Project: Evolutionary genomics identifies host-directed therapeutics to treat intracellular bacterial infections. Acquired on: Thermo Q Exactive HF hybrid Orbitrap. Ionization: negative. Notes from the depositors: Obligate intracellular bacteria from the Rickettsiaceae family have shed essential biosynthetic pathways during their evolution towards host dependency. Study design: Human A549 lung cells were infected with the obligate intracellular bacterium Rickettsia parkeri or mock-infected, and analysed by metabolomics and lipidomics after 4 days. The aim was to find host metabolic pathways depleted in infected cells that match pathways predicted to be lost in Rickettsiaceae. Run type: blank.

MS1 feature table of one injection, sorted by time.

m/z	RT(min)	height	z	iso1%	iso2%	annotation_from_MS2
138.126	9.48	6.8e5	1	7	-
91.004	9.49	1.1e7	-	-	-
61.988	9.51	1.5e6	-	-	-
91.004	9.55	1.0e7	-	-	-
91.004	9.56	1.1e7	-	-	-
61.988	9.56	1.4e6	-	-	-
61.988	9.58	1.5e6	-	-	-
116.929	9.59	9.6e5	-	-	-
61.988	9.60	1.5e6	-	-	-
91.004	9.61	1.0e7	-	-	-
61.988	9.64	1.4e6	-	-	-
91.004	9.66	9.3e6	-	-	-
91.004	9.67	9.0e6	-	-	-
96.970	9.71	2.9e6	-	-	-	H2O4P-
91.004	9.74	1.0e7	-	-	-
91.004	9.75	9.6e6	-	-	-
61.988	9.75	1.4e6	-	-	-
61.988	9.77	1.2e6	-	-	-
96.970	9.81	2.8e6	-	-	-
61.988	9.83	1.3e6	-	-	-
91.004	9.83	1.0e7	-	-	-
96.970	9.94	2.4e6	-	-	-	H2O4P-
61.988	9.94	1.2e6	-	-	-
91.004	9.95	9.4e6	-	-	-
89.024	9.97	1.2e6	-	-	-
96.960	9.98	5.4e7	1	0	4
194.927	9.98	4.2e7	1	0	9
91.004	9.98	1.3e7	-	-	-
216.909	9.99	1.7e6	-	-	-
259.839	9.99	1.7e6	-	-	-
112.986	10.02	2.1e6	-	-	-
61.988	10.02	1.1e6	-	-	-
91.004	10.04	1.1e7	-	-	-
61.988	10.04	1.1e6	-	-	-
91.004	10.06	9.0e6	-	-	-
91.004	10.10	9.4e6	-	-	-
61.988	10.12	1.1e6	-	-	-
91.004	10.14	1.0e7	-	-	-
61.988	10.17	1.1e6	-	-	-
91.004	10.19	9.3e6	-	-	-
158.979	10.19	7.3e5	-	-	-
91.004	10.23	9.6e6	-	-	-
61.988	10.23	1.0e6	-	-	-
579.027	10.28	2.7e6	1	17	5	Uridine 5'-diphosphoglucuronic acid, C15H22N2O18P2 [M-H]-
91.004	10.29	9.3e6	-	-	-
61.988	10.29	9.6e5	-	-	-
91.004	10.30	9.8e6	-	-	-
61.988	10.31	9.7e5	-	-	-
61.988	10.33	1.0e6	-	-	-
91.004	10.34	1.0e7	-	-	-
61.988	10.36	1.0e6	-	-	-
91.004	10.37	9.7e6	-	-	-
91.004	10.41	9.8e6	-	-	-
61.988	10.41	8.8e5	-	-	-
61.988	10.44	8.5e5	-	-	-
61.988	10.47	8.4e5	-	-	-
304.914	10.49	8.0e5	-	-	-
61.988	10.50	9.2e5	-	-	-
174.956	10.51	5.9e6	1	3	-
91.004	10.51	1.0e7	-	-	-
89.024	10.53	1.1e6	-	-	-
61.988	10.53	8.9e5	-	-	-
89.024	10.54	1.2e6	-	-	-
91.004	10.55	9.1e6	-	-	-
61.988	10.57	8.8e5	-	-	-
91.004	10.60	9.6e6	-	-	-
112.986	10.61	1.7e6	-	-	-
61.988	10.61	8.5e5	-	-	-
91.004	10.62	1.0e7	-	-	-
91.004	10.66	1.0e7	-	-	-
89.024	10.66	1.2e6	-	-	-
61.988	10.68	8.9e5	-	-	-
112.986	10.70	1.8e6	-	-	-
91.004	10.70	9.8e6	-	-	-
61.988	10.70	8.9e5	-	-	-
61.988	10.72	8.0e5	-	-	-
91.004	10.75	8.8e6	-	-	-
61.988	10.76	8.5e5	-	-	-
112.986	10.79	1.6e6	-	-	-
91.004	10.81	9.1e6	-	-	-
61.988	10.81	8.4e5	-	-	-
91.004	10.84	9.5e6	-	-	-
61.988	10.85	8.0e5	-	-	-
91.004	10.88	9.0e6	-	-	-
89.024	10.91	1.4e6	-	-	-
61.988	10.91	7.9e5	-	-	-
91.004	10.92	1.0e7	-	-	-
61.988	10.93	7.6e5	-	-	-
91.004	10.96	9.9e6	-	-	-
61.988	10.96	7.5e5	-	-	-
61.988	10.99	7.7e5	-	-	-
61.988	11.04	9.1e5	-	-	-
91.004	11.05	9.5e6	-	-	-
61.988	11.05	9.7e5	-	-	-
112.986	11.06	1.8e6	-	-	-
91.004	11.08	9.4e6	-	-	-
61.988	11.12	1.1e6	-	-	-
91.004	11.14	9.7e6	-	-	-
89.025	11.15	1.3e6	-	-	-
91.004	11.18	9.9e6	-	-	-
61.988	11.18	1.1e6	-	-	-
112.986	11.20	1.8e6	-	-	-
89.024	11.20	1.4e6	-	-	-
61.988	11.20	1.0e6	-	-	-
91.004	11.22	9.7e6	-	-	-
61.988	11.22	1.1e6	-	-	-
112.986	11.22	1.7e6	-	-	-
91.004	11.26	1.0e7	-	-	-
61.988	11.32	1.0e6	-	-	-
91.004	11.32	8.7e6	-	-	-
91.004	11.34	9.3e6	-	-	-
89.025	11.36	1.7e6	-	-	-
61.988	11.36	1.2e6	-	-	-
91.004	11.37	1.1e7	-	-	-
89.024	11.37	1.6e6	-	-	-
61.988	11.39	1.0e6	-	-	-
112.986	11.41	1.8e6	-	-	-
61.988	11.41	1.0e6	-	-	-
91.004	11.42	9.5e6	-	-	-
61.988	11.44	1.1e6	-	-	-
91.004	11.49	1.0e7	-	-	-
112.986	11.49	1.6e6	-	-	-
61.988	11.49	1.1e6	-	-	-
61.988	11.54	9.6e5	-	-	-
91.004	11.56	1.0e7	-	-	-
61.988	11.56	1.1e6	-	-	-
146.939	11.58	6.7e5	-	-	-
91.004	11.59	9.7e6	-	-	-
89.024	11.64	1.9e6	-	-	-
61.988	11.64	1.0e6	-	-	-
180.973	11.66	2.8e6	-	-	-
89.024	11.66	1.7e6	-	-	-
61.988	11.69	8.8e5	-	-	-
178.978	11.70	9.3e5	-	-	-
206.973	11.71	9.8e5	-	-	-
91.004	11.71	1.0e7	-	-	-
112.986	11.71	1.7e6	-	-	-
61.988	11.71	1.1e6	-	-	-
89.024	11.72	2.0e6	-	-	-
146.939	11.72	7.4e5	-	-	-
91.004	11.73	1.0e7	-	-	-
112.986	11.79	1.8e6	-	-	-
61.988	11.79	1.0e6	-	-	-
91.004	11.83	1.0e7	-	-	-
146.939	11.83	7.1e5	-	-	-
61.988	11.87	1.1e6	-	-	-
91.004	11.88	9.8e6	-	-	-
112.986	11.88	1.7e6	-	-	-
91.004	11.91	1.0e7	-	-	-
91.004	11.93	8.4e6	-	-	-
89.024	11.98	1.7e6	-	-	-
61.988	11.99	1.2e6	-	-	-
91.004	12.00	8.3e6	-	-	-
